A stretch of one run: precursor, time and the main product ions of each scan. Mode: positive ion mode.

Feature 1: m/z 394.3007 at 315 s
394.301, 100.0 | 184.075, 10.6 | 134.097, 5.6 | 86.096, 5.6 | 264.268, 5.4 | 281.897, 4.3 | 125.000, 4.1 | 316.105, 3.8 | 151.039, 3.5 | 186.028, 3.1

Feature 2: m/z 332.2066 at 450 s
314.085, 100.0 | 113.060, 19.3 | 272.074, 14.5 | 314.278, 11.7 | 296.073, 10.5 | 226.068, 10.4 | 57.070, 4.9 | 95.085, 4.5 | 218.869, 4.4

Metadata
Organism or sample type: Mus musculus
MS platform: Q Exactive
Time: 89 days post infection
Method: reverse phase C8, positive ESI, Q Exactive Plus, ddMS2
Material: large intestine tissue
Health: Chagas disease
Setting: 7.5 cm from anus
Treatment: Trypanosoma cruzi infection
Data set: Mice GIMap Large-Intestine Positive
